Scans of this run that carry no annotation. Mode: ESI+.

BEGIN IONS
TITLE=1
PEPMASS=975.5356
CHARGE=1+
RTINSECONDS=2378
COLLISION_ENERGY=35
488.1982 100
902.8651 35
796.9002 20
740.0089 20
705.5748 14
675.2883 13
470.1219 13
644.6678 12
326.3459 11
861.5580 9
830.4918 8
826.3301 8
604.4504 7
846.3590 7
485.7224 7
600.5850 6
955.8291 6
362.4379 6
947.6893 6
356.9690 6
431.0840 6
593.7810 6
END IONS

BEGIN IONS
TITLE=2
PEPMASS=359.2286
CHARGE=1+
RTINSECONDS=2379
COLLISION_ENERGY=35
227.9939 100
200.1270 16
341.3435 10
342.2912 4
END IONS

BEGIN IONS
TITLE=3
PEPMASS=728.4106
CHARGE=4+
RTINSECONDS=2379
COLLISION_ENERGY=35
867.2247 100
916.2651 31
650.6310 31
815.1866 25
777.3901 14
701.7807 8
620.7502 8
1962.2399 8
687.5381 7
582.6109 6
1958.8893 5
861.5999 4
658.6748 4
469.3806 4
809.3869 3
1981.5936 3
313.2598 3
646.3912 3
873.7056 2
END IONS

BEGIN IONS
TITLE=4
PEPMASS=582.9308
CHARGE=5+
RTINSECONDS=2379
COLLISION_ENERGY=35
650.6530 100
739.7538 23
687.4952 23
620.6677 15
549.9268 12
555.0878 12
646.4270 9
526.6039 8
647.2274 7
867.2505 7
777.3948 7
520.7556 7
469.3983 6
683.2713 6
1965.7711 6
734.0504 6
313.2587 5
519.5770 5
600.4087 4
1958.2737 4
1941.8412 4
611.5948 4
END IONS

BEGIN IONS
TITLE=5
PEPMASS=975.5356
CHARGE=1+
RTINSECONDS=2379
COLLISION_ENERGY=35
488.2559 100
470.1652 12
339.2077 8
452.1994 5
357.1577 4
311.0304 3
957.1649 3
END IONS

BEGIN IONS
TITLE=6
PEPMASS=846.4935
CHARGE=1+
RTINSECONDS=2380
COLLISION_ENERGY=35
488.3317 100
339.1854 13
470.1084 8
771.0015 5
828.6797 4
357.1707 4
716.0430 3
815.9319 2
765.7171 2
452.2515 2
END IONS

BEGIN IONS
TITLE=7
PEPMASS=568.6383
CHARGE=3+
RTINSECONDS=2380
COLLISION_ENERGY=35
768.7208 100
695.1780 82
545.2657 77
512.8771 39
817.2930 14
553.5279 4
546.0499 3
539.4716 3
506.9919 3
759.7647 3
686.7253 3
769.6749 2
525.1598 2
731.4612 2
703.1075 2
463.6501 2
696.1099 2
760.4590 2
796.3259 2
END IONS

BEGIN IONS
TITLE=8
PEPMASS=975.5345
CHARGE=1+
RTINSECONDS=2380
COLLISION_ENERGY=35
488.3154 100
470.1941 11
339.0316 7
957.0424 6
452.2962 5
357.1317 4
407.2817 3
END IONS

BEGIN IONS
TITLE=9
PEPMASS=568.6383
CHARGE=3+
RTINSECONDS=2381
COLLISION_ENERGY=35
695.3552 100
545.3394 96
769.1585 63
768.5057 58
512.9412 52
817.3065 15
316.1523 4
759.8289 4
703.1723 4
686.5580 4
787.3222 3
539.5123 3
582.1769 3
646.7703 3
463.6879 2
546.2631 2
557.0410 2
760.7327 2
542.2515 2
245.1172 2
731.4876 2
END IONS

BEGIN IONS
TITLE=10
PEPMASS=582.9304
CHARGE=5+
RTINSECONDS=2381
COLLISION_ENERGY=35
650.7433 100
739.7764 26
687.3666 23
555.1235 12
526.5161 11
646.4898 10
1980.5929 9
620.7977 9
867.2117 9
647.3710 9
1997.6599 8
549.9965 8
520.8258 8
1995.2662 7
777.8660 7
611.5339 7
701.8476 6
777.2093 5
733.9756 5
550.8367 5
658.6413 5
313.1928 5
END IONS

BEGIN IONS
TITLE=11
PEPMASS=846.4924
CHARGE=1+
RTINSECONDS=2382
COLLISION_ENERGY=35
488.2149 100
827.6620 11
470.4308 7
452.3821 6
714.3448 6
715.9312 5
654.2719 4
584.7421 4
761.8047 4
770.1095 4
682.1334 4
587.3326 4
601.5281 3
338.7443 3
698.3901 3
488.8631 3
822.9819 3
576.0534 3
761.0620 3
696.5740 2
779.4317 2
568.1776 2
END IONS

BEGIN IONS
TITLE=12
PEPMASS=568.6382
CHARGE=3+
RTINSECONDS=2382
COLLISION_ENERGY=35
768.7679 100
695.1652 89
545.2661 72
512.8484 41
817.2327 13
695.9653 6
686.8145 4
703.2003 4
582.0943 4
759.8705 3
316.1984 3
539.5689 3
786.9737 3
646.7044 3
788.5641 2
507.1057 2
457.4697 2
END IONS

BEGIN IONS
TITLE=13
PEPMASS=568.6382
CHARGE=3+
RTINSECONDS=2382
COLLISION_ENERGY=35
768.8482 100
695.1760 74
545.3169 69
512.9886 60
696.0208 14
817.1503 10
787.2433 6
759.9055 5
686.2787 4
539.7266 4
818.1205 3
316.1260 3
703.0235 3
646.7233 3
581.9139 3
519.5993 3
507.2400 3
770.2870 2
546.5676 2
501.5255 2
665.6286 2
531.1025 2
END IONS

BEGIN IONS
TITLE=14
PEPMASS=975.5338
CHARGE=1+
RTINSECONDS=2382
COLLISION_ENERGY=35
488.2739 100
489.2312 24
470.1713 10
338.9826 7
357.0536 4
471.3360 4
958.2444 4
452.2797 2
END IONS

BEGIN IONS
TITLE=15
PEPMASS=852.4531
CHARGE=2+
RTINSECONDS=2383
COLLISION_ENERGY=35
787.3190 100
768.7401 89
694.9792 80
695.6544 67
1388.7280 33
843.8304 29
1063.6094 26
1389.8373 24
916.6714 23
722.4627 22
1329.7814 20
686.6108 20
796.1756 18
629.6111 17
835.5046 17
759.8273 16
778.3760 15
1230.5841 14
723.1309 14
714.1857 14
817.1188 14
786.6735 12
END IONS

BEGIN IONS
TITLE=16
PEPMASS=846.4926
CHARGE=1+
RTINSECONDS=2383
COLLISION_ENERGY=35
488.2845 100
827.0415 10
339.2017 10
819.4020 7
817.1697 6
815.9576 6
470.1176 6
706.9391 5
789.9326 5
715.6442 5
453.3092 5
740.0777 4
596.3350 4
765.0677 4
627.3494 4
425.4371 3
693.3989 3
542.5982 3
739.2601 3
435.1632 3
641.3804 3
828.4169 2
END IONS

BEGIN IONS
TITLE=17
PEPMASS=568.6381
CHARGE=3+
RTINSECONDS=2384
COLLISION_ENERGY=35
768.7319 100
545.3157 87
694.9971 57
512.8742 40
695.6252 34
817.3265 12
787.2216 6
769.6795 6
463.8703 5
759.7513 4
686.6868 4
539.6806 3
316.2367 3
646.4573 3
629.8693 2
245.1306 2
507.4811 2
513.9142 2
702.8922 2
703.5366 2
END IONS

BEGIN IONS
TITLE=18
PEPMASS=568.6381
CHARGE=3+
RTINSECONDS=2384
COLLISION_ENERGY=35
768.7031 100
545.3271 76
694.9913 59
512.9616 54
695.6392 46
769.5358 23
817.6828 9
787.2186 5
686.4582 5
539.4931 4
316.2122 3
816.8636 3
759.7224 3
646.6857 3
638.6387 3
245.1368 3
687.5018 3
760.3538 2
553.3754 2
524.9677 2
169.0160 2
464.1393 2
END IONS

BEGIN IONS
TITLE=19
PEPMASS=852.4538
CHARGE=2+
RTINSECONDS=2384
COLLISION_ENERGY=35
695.1747 100
787.1509 69
768.7344 59
1388.7775 24
916.5759 20
722.5757 18
759.8611 16
1063.5731 14
843.7964 14
1230.7124 12
788.3537 12
1389.7247 12
1162.7751 12
1329.7107 11
686.3483 11
817.3881 10
703.1965 10
629.3703 10
665.4768 8
1311.8840 8
602.4629 8
656.7399 8
END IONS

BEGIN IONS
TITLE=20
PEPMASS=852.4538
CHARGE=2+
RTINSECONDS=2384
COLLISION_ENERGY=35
695.2247 100
787.7503 42
786.9561 29
769.1904 26
768.5478 25
1388.7791 21
722.6953 19
1063.6123 17
916.5538 16
843.7319 15
778.6631 12
1389.9041 11
629.5830 10
796.2886 10
1329.8485 10
686.3893 10
759.8486 9
1162.5393 8
703.7772 8
816.9265 8
1257.6688 7
641.4138 7
END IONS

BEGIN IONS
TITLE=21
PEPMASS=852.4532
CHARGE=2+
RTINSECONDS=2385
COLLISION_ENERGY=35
695.1299 100
787.1909 61
768.6979 61
1388.7490 23
1063.6636 22
916.6050 19
686.4896 16
759.7619 14
703.2168 14
778.3932 13
722.4937 13
817.2276 12
1162.6790 11
1329.7018 10
1389.8567 10
834.8289 10
641.3748 10
629.7424 10
1230.7119 10
1257.7438 9
788.4730 9
1102.6403 9
END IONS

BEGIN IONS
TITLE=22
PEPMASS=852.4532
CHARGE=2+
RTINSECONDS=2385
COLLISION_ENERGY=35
695.1833 100
787.2309 65
768.4598 46
769.1711 40
1388.7291 29
722.6196 19
1063.6555 19
1389.8210 19
843.7621 18
760.2452 17
1230.6886 15
788.3494 15
916.6340 14
1329.6832 13
817.2861 12
778.6690 11
696.0768 11
1162.7794 11
1257.7991 10
835.1828 10
1330.7394 10
686.3459 9
END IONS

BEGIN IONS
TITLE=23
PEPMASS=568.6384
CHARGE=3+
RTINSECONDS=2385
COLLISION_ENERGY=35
768.7802 100
545.3924 97
695.7464 55
513.0162 52
694.9745 52
769.7706 29
817.4090 8
759.8914 8
787.5458 5
646.6924 5
687.1107 4
506.9958 4
818.4160 4
507.6247 4
641.5828 3
552.4507 3
245.1156 3
316.2157 3
788.3454 3
533.5002 2
703.5240 2
731.3769 2
END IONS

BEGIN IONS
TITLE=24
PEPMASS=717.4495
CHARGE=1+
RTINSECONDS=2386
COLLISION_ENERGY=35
708.3474 100
586.1677 40
645.0181 36
635.9171 34
473.2407 25
359.2692 23
575.4311 20
584.4318 19
363.4383 17
390.4128 17
636.8765 16
489.4296 16
588.3353 15
682.2441 14
230.8194 14
396.0862 13
549.4993 12
613.4769 11
411.4504 10
340.2877 9
292.0542 9
551.9669 8
END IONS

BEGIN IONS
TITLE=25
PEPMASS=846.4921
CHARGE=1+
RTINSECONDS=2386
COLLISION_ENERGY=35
802.3666 100
793.2997 43
688.5607 29
599.5650 27
567.2272 23
707.3840 23
826.3644 22
694.9567 20
539.3785 15
504.4681 14
715.7422 13
828.8546 13
744.9979 12
452.2211 12
743.7594 9
835.8996 8
714.6240 7
262.9247 6
528.1945 6
756.2339 5
787.6800 4
END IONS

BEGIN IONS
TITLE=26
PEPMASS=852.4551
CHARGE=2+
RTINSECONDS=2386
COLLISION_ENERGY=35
695.2228 100
787.1761 75
768.7085 68
1388.8121 30
1063.7092 21
629.6957 17
817.2523 16
916.5544 16
703.2855 16
722.4691 14
759.6494 14
1230.6892 13
1162.6978 13
1389.7067 13
1329.7762 13
686.6880 13
778.4432 12
796.1373 12
835.2252 11
641.3791 11
760.3719 9
731.5097 9
END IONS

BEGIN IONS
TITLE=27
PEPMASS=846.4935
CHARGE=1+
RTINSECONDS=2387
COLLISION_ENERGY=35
488.3163 100
470.2085 8
716.4674 7
357.1216 7
452.4038 6
489.1946 4
339.0997 3
795.9465 3
407.2082 3
829.5417 3
END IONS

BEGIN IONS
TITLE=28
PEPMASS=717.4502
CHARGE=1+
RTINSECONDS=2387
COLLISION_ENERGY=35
586.4317 100
569.1343 79
359.2444 25
682.3500 20
700.3774 17
699.4716 17
588.6794 16
551.9794 15
243.1471 15
534.3823 15
489.2835 14
635.5202 13
596.2576 10
600.3474 10
689.0120 10
343.1779 10
456.0635 9
585.7856 9
368.2197 9
537.9684 8
228.1579 8
582.7088 7
END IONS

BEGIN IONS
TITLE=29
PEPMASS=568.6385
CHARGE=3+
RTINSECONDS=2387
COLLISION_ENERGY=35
768.7847 100
695.2321 91
545.2476 75
513.0225 53
769.6768 24
545.9329 23
696.1447 17
817.2178 14
760.0198 7
316.2180 5
787.0307 4
703.2575 3
525.3665 3
581.9977 3
646.6172 3
507.1309 3
539.5893 2
463.8297 2
547.0549 2
557.1245 2
818.0498 2
788.2244 2
END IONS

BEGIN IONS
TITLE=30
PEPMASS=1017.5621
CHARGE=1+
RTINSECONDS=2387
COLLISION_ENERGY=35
871.4381 100
758.4903 92
852.7683 66
643.4846 61
1003.7573 58
894.5341 45
740.4747 42
999.6824 38
801.8137 33
722.2091 33
835.3406 31
417.3700 31
963.8030 26
658.4708 26
549.4866 25
716.3286 25
853.4979 24
900.7094 24
711.2312 23
1000.4658 22
546.1735 18
674.5377 16
END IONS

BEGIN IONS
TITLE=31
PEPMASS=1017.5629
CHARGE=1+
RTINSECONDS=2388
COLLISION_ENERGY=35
999.4324 100
758.4468 90
871.4213 66
853.2947 64
757.3331 60
740.5233 50
509.2025 38
805.6614 34
739.3019 26
415.2123 26
642.4742 22
528.4147 21
933.4325 21
1000.5360 20
932.7451 19
863.1128 19
626.4620 19
958.9094 18
833.3373 18
527.4298 17
582.1967 17
624.3640 16
END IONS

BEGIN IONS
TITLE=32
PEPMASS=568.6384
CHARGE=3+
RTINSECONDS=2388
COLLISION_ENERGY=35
695.2198 100
545.2258 72
769.1956 61
768.4805 59
512.9374 56
545.9391 19
696.2438 15
817.2211 12
770.0917 7
787.2078 5
818.2499 3
788.2234 3
759.7889 3
686.2347 3
553.6188 3
703.6501 3
702.9606 3
316.1475 3
507.3658 2
582.3297 2
539.3030 2
245.1542 2
END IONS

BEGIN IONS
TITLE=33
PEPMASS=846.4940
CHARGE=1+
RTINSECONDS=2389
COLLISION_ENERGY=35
488.2857 100
470.1666 10
715.8425 9
339.0746 8
801.6273 5
357.1219 5
828.9515 4
682.3907 4
814.6684 4
773.5267 4
756.1974 3
761.3432 3
762.9099 3
737.6271 3
641.9813 3
489.1992 3
745.0083 2
729.9811 2
586.6260 2
760.2515 2
837.9094 2
699.2822 2
END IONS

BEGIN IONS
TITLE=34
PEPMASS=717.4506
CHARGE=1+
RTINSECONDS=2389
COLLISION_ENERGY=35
586.3055 100
569.2276 69
661.5013 34
700.2546 28
568.3508 27
644.4453 22
699.2984 21
551.6770 19
683.2073 17
643.4614 14
444.9178 14
489.2970 12
626.9512 12
473.2339 11
437.3788 10
609.2669 10
706.5588 10
709.5775 9
678.2639 9
359.1987 9
415.4354 8
541.4963 8
END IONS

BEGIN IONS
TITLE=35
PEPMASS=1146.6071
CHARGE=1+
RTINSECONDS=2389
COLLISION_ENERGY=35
1038.2048 100
1080.5212 98
1128.3430 98
1093.7830 85
1092.7998 63
526.4717 62
646.3857 61
915.8280 49
1111.4384 39
643.1776 37
625.0017 29
863.6326 28
1110.7010 28
981.7528 22
1094.4020 20
903.4952 19
868.6924 12
483.2541 11
END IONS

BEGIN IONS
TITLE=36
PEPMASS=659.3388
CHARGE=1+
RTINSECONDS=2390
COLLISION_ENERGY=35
489.2902 100
245.1821 21
415.2836 17
387.2974 6
512.3334 2
641.4306 2
END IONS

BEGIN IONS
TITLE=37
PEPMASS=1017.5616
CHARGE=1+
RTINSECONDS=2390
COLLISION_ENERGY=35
757.6244 100
999.4608 92
758.4054 80
871.5643 54
962.9600 49
853.5206 40
914.3473 31
986.4377 24
826.6390 23
843.3466 23
712.4708 21
984.7822 20
511.7238 18
963.7167 17
772.3712 17
524.7175 16
960.3712 15
981.4431 15
694.1882 15
1000.4799 14
739.5027 14
973.3824 13
END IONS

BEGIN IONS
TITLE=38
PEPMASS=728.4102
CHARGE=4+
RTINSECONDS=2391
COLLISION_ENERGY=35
867.0675 100
916.1340 38
815.1451 30
650.5584 25
777.3475 15
620.5933 8
687.3654 6
701.7426 5
469.3621 5
658.5815 5
861.2255 4
582.5391 4
1944.8944 4
1998.8473 4
809.4486 3
680.2847 3
910.4111 2
646.3428 2
313.2527 2
771.5753 2
END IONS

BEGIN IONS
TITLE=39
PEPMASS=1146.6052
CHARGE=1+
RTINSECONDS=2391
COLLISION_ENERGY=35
1101.9318 100
1128.9343 77
1015.3398 77
390.3802 65
868.5425 51
1138.3187 42
920.4967 42
1129.5378 38
635.6244 34
597.2466 33
743.5078 31
625.2628 27
600.5541 21
891.6915 18
521.5175 10
END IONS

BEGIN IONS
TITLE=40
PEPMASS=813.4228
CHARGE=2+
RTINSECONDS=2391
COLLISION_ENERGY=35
983.5745 100
643.3538 61
740.0222 23
690.3892 15
1379.7513 7
1266.9210 6
770.4985 5
884.5908 5
742.4476 4
731.3220 4
984.6224 3
856.5508 3
633.8907 3
496.4639 2
657.4872 2
683.3942 2
969.5591 2
END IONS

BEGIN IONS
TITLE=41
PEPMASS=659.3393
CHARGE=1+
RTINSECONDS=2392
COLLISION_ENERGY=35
489.2500 100
245.1045 22
415.1456 16
387.2454 5
512.3234 2
END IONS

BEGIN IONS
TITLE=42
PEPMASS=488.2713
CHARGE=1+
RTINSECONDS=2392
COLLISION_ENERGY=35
470.1670 100
339.0790 90
357.1548 51
452.1971 50
453.2218 15
311.1175 14
424.0025 14
244.0816 10
471.2970 9
435.3505 6
245.1487 5
407.2235 2
END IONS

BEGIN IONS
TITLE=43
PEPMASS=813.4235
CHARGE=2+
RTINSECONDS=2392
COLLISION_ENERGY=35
983.5630 100
643.4368 64
739.9928 23
690.3897 17
1379.7620 8
884.5785 6
1266.7297 5
731.2424 4
742.3699 4
496.3961 3
984.6657 3
770.5518 3
683.4321 2
725.9941 2
681.8795 2
969.4902 2
633.8710 2
END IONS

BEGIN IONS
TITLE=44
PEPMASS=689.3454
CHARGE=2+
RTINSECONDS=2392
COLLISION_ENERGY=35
598.9890 100
1086.6559 97
1068.5211 91
958.4615 72
811.4053 72
567.4243 69
672.1319 54
292.1372 36
955.5461 32
590.4534 31
792.4041 27
1069.6426 27
584.9688 23
1087.7162 22
959.5021 21
812.5546 20
777.3944 18
420.3688 14
310.1991 12
576.5469 10
568.5013 10
293.1849 9
END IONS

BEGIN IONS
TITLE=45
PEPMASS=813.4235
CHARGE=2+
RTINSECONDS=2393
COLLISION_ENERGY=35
983.5906 100
643.3866 69
984.5960 35
740.0266 25
690.5759 19
644.4551 13
740.6362 12
1379.6835 7
884.5414 5
1266.7241 5
742.4787 5
770.5198 4
1380.7794 3
496.3871 3
681.9568 3
1267.7760 3
731.2044 3
633.9868 3
725.9918 2
856.4692 2
END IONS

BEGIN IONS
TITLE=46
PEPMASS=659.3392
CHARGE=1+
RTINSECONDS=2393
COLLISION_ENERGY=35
489.2395 100
245.1944 19
415.1596 16
387.2170 5
512.3089 2
END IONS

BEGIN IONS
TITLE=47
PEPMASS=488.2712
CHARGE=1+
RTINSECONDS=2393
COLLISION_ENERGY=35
339.0601 100
470.1106 98
452.2062 52
357.1257 49
453.2001 15
311.0375 14
424.0113 13
471.2754 10
244.0667 9
435.2698 7
245.1578 6
407.1667 4
329.0076 2
425.2461 2
END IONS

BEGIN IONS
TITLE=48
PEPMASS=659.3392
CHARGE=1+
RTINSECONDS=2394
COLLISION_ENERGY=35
489.2521 100
490.3025 25
245.1542 22
415.2257 17
387.2426 6
416.1843 4
246.1212 2
512.2951 2
END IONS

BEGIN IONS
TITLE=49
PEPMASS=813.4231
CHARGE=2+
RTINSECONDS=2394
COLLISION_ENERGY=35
983.5982 100
643.4474 53
739.9713 20
690.3854 18
1379.7538 8
1266.6886 6
731.2935 4
884.5621 4
984.5894 4
742.3958 3
770.5345 3
496.2279 3
725.9844 3
681.7169 3
633.8572 2
856.4754 2
683.3860 2
END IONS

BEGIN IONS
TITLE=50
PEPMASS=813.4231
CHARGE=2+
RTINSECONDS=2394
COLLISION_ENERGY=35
983.5959 100
643.3987 70
984.6184 35
740.1902 35
690.6356 22
644.3466 14
1379.7789 7
884.5546 6
731.4419 4
742.4748 4
1266.7463 4
496.3378 3
1380.8293 3
1267.6969 3
770.5420 3
683.5629 3
657.5211 2
END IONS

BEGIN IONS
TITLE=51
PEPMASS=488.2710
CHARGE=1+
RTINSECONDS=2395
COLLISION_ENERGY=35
339.0565 100
470.1492 100
452.2224 49
357.1915 47
453.1578 17
423.9958 13
311.1566 12
244.0242 10
471.2874 9
435.1169 7
245.2251 5
407.1510 4
226.1460 2
425.2843 2
END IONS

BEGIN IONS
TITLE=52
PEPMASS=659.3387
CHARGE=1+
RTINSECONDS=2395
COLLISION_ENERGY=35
489.2803 100
490.2679 27
245.1458 20
415.2384 18
387.2789 5
416.3057 4
246.2123 2
512.2798 2
END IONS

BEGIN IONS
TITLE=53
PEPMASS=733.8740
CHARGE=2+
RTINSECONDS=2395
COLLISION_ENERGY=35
1223.6517 100
1224.6644 39
244.1496 14
1059.5961 11
603.7703 8
652.1404 7
660.9505 6
725.2250 6
1206.5856 6
1205.6918 6
1060.6193 5
963.3586 5
612.4148 4
1110.5808 3
909.4759 3
530.5788 3
595.0886 3
1023.6904 3
772.4828 2
695.5476 2
END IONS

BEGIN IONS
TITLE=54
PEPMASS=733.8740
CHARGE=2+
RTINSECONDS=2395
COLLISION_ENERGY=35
1223.6769 100
1224.6467 60
244.1467 14
1059.6249 13
603.7569 9
1060.6311 8
1225.7446 8
661.1119 8
1205.6465 8
1206.6063 7
725.5942 6
612.5889 6
1110.6473 5
716.5597 4
963.6767 4
652.1102 4
604.5796 4
695.4615 3
1207.5712 3
408.1801 2
END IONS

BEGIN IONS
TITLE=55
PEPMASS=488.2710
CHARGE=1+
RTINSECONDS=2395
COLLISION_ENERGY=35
470.1595 100
339.0620 86
471.2055 42
357.1317 42
452.2256 40
453.2224 30
340.1656 27
358.1307 13
311.0907 9
424.0829 8
244.0594 8
245.1336 7
425.1257 6
454.2246 5
472.2609 3
435.2133 3
312.1817 3
END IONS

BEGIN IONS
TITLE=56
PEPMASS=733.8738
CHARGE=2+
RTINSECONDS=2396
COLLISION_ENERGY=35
1223.6537 100
1224.6554 38
244.1145 16
1059.5901 12
1206.6769 8
603.8095 7
660.9930 6
1205.6407 5
725.1376 5
963.5483 5
1110.6218 4
652.1842 4
772.4951 4
408.2679 3
1060.7198 3
909.5845 3
612.4344 3
716.2374 2
711.3648 2
END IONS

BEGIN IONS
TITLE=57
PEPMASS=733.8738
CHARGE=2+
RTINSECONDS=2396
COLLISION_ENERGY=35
1223.6793 100
1224.7059 55
244.1996 16
1059.5837 13
1225.7767 9
604.1108 8
660.9498 8
1205.6245 7
1206.6292 7
725.6856 6
1060.6389 5
612.4840 5
725.0196 5
963.5364 4
652.5662 4
1207.5818 3
408.1505 3
647.1157 3
909.5207 3
1110.5560 3
661.5914 3
695.4352 3
END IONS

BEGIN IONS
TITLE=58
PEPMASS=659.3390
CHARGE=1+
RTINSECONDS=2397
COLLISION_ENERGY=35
489.2643 100
490.3236 20
415.2056 20
245.1036 20
387.2529 5
416.2847 3
246.2010 2
512.2563 2
END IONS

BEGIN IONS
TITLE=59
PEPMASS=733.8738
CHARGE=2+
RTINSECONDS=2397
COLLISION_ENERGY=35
1223.6664 100
1224.6929 56
1225.6451 24
244.0912 19
725.3206 14
1059.6753 10
661.0822 9
603.7513 7
1060.6515 7
652.5232 7
1206.6495 5
1205.5127 5
963.6526 5
612.3453 5
604.6384 5
726.0861 4
909.5210 4
1207.6758 4
1110.5817 4
1111.7041 3
647.5349 3
1061.6097 3
END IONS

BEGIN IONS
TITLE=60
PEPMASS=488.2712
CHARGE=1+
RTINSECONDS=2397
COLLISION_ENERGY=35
471.2253 100
340.0758 64
453.2217 51
339.0640 49
470.2033 41
358.1222 31
357.1977 30
452.3583 19
454.2896 13
424.9890 13
245.0906 10
312.0743 9
472.2660 8
244.1757 8
311.0504 7
436.2134 7
246.2115 3
435.1660 3
408.2770 3
423.9811 2
330.0325 2
END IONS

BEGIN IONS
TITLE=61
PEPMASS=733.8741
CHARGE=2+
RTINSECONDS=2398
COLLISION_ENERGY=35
1223.6666 100
1224.6588 44
244.1328 15
1059.6218 14
603.8271 9
661.0490 7
1206.6534 7
1205.7505 6
963.6025 6
725.3748 5
1060.4871 5
909.5820 5
716.3957 4
652.2145 4
1110.7676 3
1023.6047 3
1207.7097 2
408.3005 2
816.6307 2
595.2652 2
612.3450 2
END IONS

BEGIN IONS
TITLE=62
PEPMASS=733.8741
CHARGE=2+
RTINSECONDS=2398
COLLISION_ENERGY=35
1223.6763 100
1224.6639 61
1059.5396 16
244.1471 15
725.5831 10
661.1185 9
1225.7589 9
603.7543 8
1060.6190 7
1205.7175 6
1206.6155 6
652.1927 5
604.4669 5
1110.6652 5
612.5978 4
963.6270 4
647.2538 4
408.3344 3
772.5392 3
1207.7859 2
724.9187 2
909.5378 2
END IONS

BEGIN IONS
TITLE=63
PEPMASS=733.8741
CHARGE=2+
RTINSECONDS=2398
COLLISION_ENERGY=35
1223.6772 100
1224.6874 74
1225.6805 21
244.1768 20
1059.6294 12
725.3386 11
1206.6390 10
661.1983 9
652.2222 7
1205.7192 7
1060.5630 6
716.7640 6
603.5735 5
612.5331 4
963.5629 4
726.0441 4
1226.7694 4
1023.5443 3
1110.4785 3
604.4461 3
909.5352 3
1061.6279 3
END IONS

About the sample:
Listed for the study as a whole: food metagenome, blank sample
Mass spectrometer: LTQ-FT (Thermo Fisher Scientific)
Sample: food: Cheeses (processed); organism: food metagenome
Data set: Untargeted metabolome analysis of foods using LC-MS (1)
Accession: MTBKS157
